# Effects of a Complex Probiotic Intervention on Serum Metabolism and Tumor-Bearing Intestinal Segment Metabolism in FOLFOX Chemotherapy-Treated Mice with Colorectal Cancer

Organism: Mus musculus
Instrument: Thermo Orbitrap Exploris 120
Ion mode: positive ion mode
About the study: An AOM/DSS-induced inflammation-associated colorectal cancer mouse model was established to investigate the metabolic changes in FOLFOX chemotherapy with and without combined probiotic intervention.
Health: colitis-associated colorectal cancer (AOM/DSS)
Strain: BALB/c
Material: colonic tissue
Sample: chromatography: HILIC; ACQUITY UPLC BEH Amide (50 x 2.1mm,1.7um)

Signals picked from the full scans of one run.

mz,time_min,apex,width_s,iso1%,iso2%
788.521,0.65,4.6e5,7,-,-
79.954,0.65,3.9e5,7,-,-
722.597,0.65,3.8e5,8,-,-
79.618,0.65,2.7e5,6,-,-
83.838,0.65,2.3e5,7,-,-
690.543,0.66,2.4e6,9,36,-
770.509,0.66,2.2e6,9,44,-
366.336,0.66,2.1e6,4,23,-
700.526,0.66,2.1e6,7,42,-
704.558,0.66,2.0e6,7,35,-
738.505,0.66,1.4e6,7,45,-
370.368,0.66,1.0e6,5,28,-
79.842,0.66,9.3e5,9,-,-
256.300,0.66,9.1e5,5,-,-
81.171,0.66,8.1e5,8,-,-
302.305,0.66,6.8e5,6,-,-
82.953,0.66,5.9e5,7,-,-
168.065,0.66,5.8e5,17,-,-
390.336,0.66,4.2e5,5,-,-
771.068,0.66,4.2e5,6,-,-
752.520,0.66,3.9e5,7,-,-
81.842,0.66,2.8e5,7,-,-
801.546,0.66,2.6e5,5,-,-
84.947,0.66,2.5e5,9,-,-
80.173,0.66,2.0e5,6,-,-
81.619,0.67,2.9e6,5,-,-
340.320,0.67,2.5e6,5,27,-
728.520,0.67,1.6e6,10,47,-
81.731,0.67,1.3e6,8,-,-
674.511,0.67,1.1e6,9,41,-
706.570,0.67,1.0e6,5,-,-
702.506,0.67,5.3e5,9,42,-
698.511,0.67,4.7e5,8,-,-
762.502,0.67,4.7e5,8,-,-
82.729,0.67,4.3e5,7,-,-
696.437,0.67,3.3e5,7,-,-
82.281,0.67,3.0e5,7,-,-
364.320,0.67,2.7e5,5,-,-
712.525,0.67,2.7e5,8,-,-
770.062,0.67,2.7e5,6,-,-
768.493,0.67,2.6e5,5,-,-
727.507,0.67,2.1e5,5,-,-
318.279,0.68,9.1e5,5,-,-
338.305,0.68,3.2e5,6,-,-
757.052,0.68,2.8e5,6,-,-
783.068,0.68,2.1e5,4,-,-
372.243,0.69,1.5e6,6,27,-
760.674,0.69,1.3e6,5,-,-
758.638,0.69,1.1e6,3,-,-
732.639,0.69,8.8e5,5,-,-
184.206,0.69,8.6e5,5,-,-
228.268,0.69,7.8e5,6,-,-
314.305,0.69,5.8e5,5,34,-
761.658,0.69,5.2e5,4,-,-
676.527,0.69,5.2e5,8,44,-
80.062,0.69,3.7e5,8,-,-
328.321,0.69,3.6e5,5,-,-
285.289,0.69,2.5e5,3,-,-
79.614,0.69,2.3e5,9,-,-
314.341,0.69,2.0e5,8,-,-
721.592,0.70,1.4e6,9,-,-
78.616,0.70,5.4e5,8,-,-
707.574,0.70,4.5e5,9,39,-
269.160,0.70,3.9e5,7,-,-
78.281,0.70,3.5e5,8,-,-
79.838,0.70,3.3e5,8,-,-
312.289,0.70,2.6e5,4,-,-
753.524,0.70,2.3e5,6,-,-
714.506,0.71,1.2e6,9,38,-
826.597,0.71,6.3e5,7,35,27
664.527,0.71,4.5e5,9,42,-
302.170,0.71,3.8e5,5,-,-
448.342,0.71,3.5e5,10,-,-
734.496,0.71,3.4e5,4,-,-
288.289,0.71,2.8e5,3,-,-
726.504,0.71,2.4e5,8,-,-
692.521,0.72,2.0e6,7,36,11
78.505,0.72,1.3e6,8,-,-
690.506,0.72,1.3e6,9,42,-
300.191,0.72,8.1e5,7,-,-
113.071,0.72,5.5e5,6,-,-
800.580,0.72,4.5e5,9,57,-
678.542,0.72,4.5e5,7,-,-
688.490,0.72,4.5e5,9,56,-
170.081,0.72,3.1e5,13,-,-
750.600,0.72,3.0e5,7,-,-
320.145,0.72,3.0e5,6,-,-
438.379,0.72,2.7e5,13,-,-
348.326,0.72,2.5e5,5,-,-
820.622,0.72,2.4e5,5,-,-
298.310,0.72,2.4e5,5,-,-
816.577,0.72,2.3e5,10,-,-
339.289,0.72,2.3e5,7,-,-
198.185,0.72,2.2e5,5,-,-
306.165,0.72,2.1e5,5,-,-
281.295,0.72,2.1e5,5,-,-
678.506,0.73,2.2e6,8,41,10
244.190,0.73,1.3e6,5,-,-
428.373,0.73,8.7e5,11,31,-
150.055,0.73,4.3e5,19,-,-
